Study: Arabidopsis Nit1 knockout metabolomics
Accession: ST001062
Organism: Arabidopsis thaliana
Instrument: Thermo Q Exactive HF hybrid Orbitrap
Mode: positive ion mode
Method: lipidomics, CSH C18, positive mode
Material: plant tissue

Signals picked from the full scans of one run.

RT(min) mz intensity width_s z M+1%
0.04 214.0993 5.7e5 4 - -
0.11 163.1330 1.3e6 11 - -
0.13 149.0235 2.4e6 2 - -
0.15 214.0993 6.3e5 10 - -
0.19 149.0235 2.5e6 5 - -
0.36 214.0741 3.9e5 20 - -
0.38 236.1676 2.7e6 2 - -
0.38 455.0823 2.7e6 2 - -
0.38 380.0810 1.8e6 1 - -
0.38 342.1042 9.7e5 2 - -
0.38 149.0234 4.0e6 5 - -
0.38 238.0928 3.1e6 2 - -
0.38 228.1077 2.6e6 1 - -
0.38 287.0549 2.5e6 1 - -
0.38 325.1133 2.3e6 1 - -
0.38 162.0405 2.2e6 2 - -
0.38 159.0764 1.4e6 1 - -
0.38 324.0933 1.3e6 2 - -
0.38 127.0390 1.2e6 2 - -
0.38 138.1278 6.1e5 2 - -
0.38 133.0608 5.3e5 3 - -
0.39 282.1548 4.1e6 1 - -
0.39 249.0372 3.8e6 1 - -
0.39 180.0867 3.4e6 1 - -
0.39 570.2186 3.4e6 1 - -
0.39 224.0766 3.2e6 1 - -
0.39 158.0812 2.7e6 1 - -
0.39 337.0896 2.4e6 1 - -
0.39 162.0550 1.9e6 1 - -
0.39 145.0495 1.9e6 1 - -
0.39 236.1137 1.6e6 1 - -
0.39 398.1669 1.6e6 1 - -
0.39 487.1924 1.4e6 1 - -
0.39 808.3025 1.4e6 1 - -
0.39 305.1342 1.4e6 1 - -
0.39 138.0550 1.3e6 1 - -
0.39 535.1810 1.2e6 1 - -
0.39 538.2295 1.2e6 1 - -
0.39 370.1225 1.0e6 1 - -
0.39 387.1287 1.0e6 1 - -
0.39 600.2291 9.4e5 1 - -
0.39 318.1547 9.1e5 2 - -
0.39 343.1166 7.9e5 1 - -
0.39 175.0390 7.7e5 1 - -
0.39 437.0781 7.6e5 2 - -
0.39 137.0598 7.5e5 1 - -
0.39 346.1497 7.5e5 1 - -
0.39 147.0443 7.3e5 2 - -
0.39 561.1590 7.2e5 2 - -
0.39 162.0760 6.3e5 2 - -
0.39 516.1802 4.7e5 1 - -
0.39 409.1106 4.1e6 1 1 20
0.39 126.9989 3.7e6 1 - -
0.39 145.0095 2.9e6 1 - -
0.39 187.0566 2.2e6 1 - -
0.39 146.0601 2.1e6 1 - -
0.39 245.0059 2.0e6 1 - -
0.39 829.2325 1.9e6 1 1 46
0.39 186.0361 1.8e6 1 - -
0.39 312.1301 1.6e6 1 - -
0.39 610.2133 1.5e6 1 - -
0.39 362.0638 1.5e6 1 - -
0.39 307.0790 1.4e6 1 - -
0.39 392.0743 1.3e6 1 - -
0.39 136.0618 1.3e6 2 - -
0.39 508.1220 1.1e6 2 1 33
0.39 540.2445 1.0e6 2 - -
0.39 373.0794 9.7e5 1 - -
0.39 141.0659 9.3e5 1 - -
0.39 298.0971 7.4e5 2 - -
0.39 205.0672 6.9e5 1 - -
0.39 232.0415 5.9e5 1 - -
0.39 436.1225 5.4e5 1 - -
0.39 266.1502 4.6e5 1 - -
0.40 254.1613 2.9e6 2 - -
0.40 633.1210 2.6e6 2 1 31
0.40 442.7693 2.3e6 1 - -
0.40 325.8439 2.3e6 1 - -
0.40 192.1418 2.3e6 2 - -
0.40 136.0791 2.2e6 1 - -
0.40 121.0649 2.1e6 3 - -
0.40 242.8645 2.0e6 2 - -
0.40 441.1368 1.9e6 1 - -
0.40 351.1056 1.8e6 2 - -
0.40 146.0925 1.6e6 2 - -
0.40 343.8157 1.4e6 1 - -
0.40 517.9502 1.2e6 2 - -
0.40 138.0915 1.0e6 4 - -
0.40 482.0311 9.9e5 1 - -
0.40 601.1531 9.3e5 2 - -
0.40 526.0372 8.7e5 2 - -
0.40 363.0684 8.7e5 2 - -
0.40 559.1579 7.1e5 2 - -
0.40 209.0522 7.0e5 2 - -
0.40 561.1747 6.7e5 1 - -
0.40 615.1690 6.4e5 1 - -
0.40 249.0456 5.9e5 2 - -
0.40 125.0711 5.7e5 2 - -
0.40 265.0156 5.5e5 2 - -
0.40 292.2022 5.1e5 1 - -
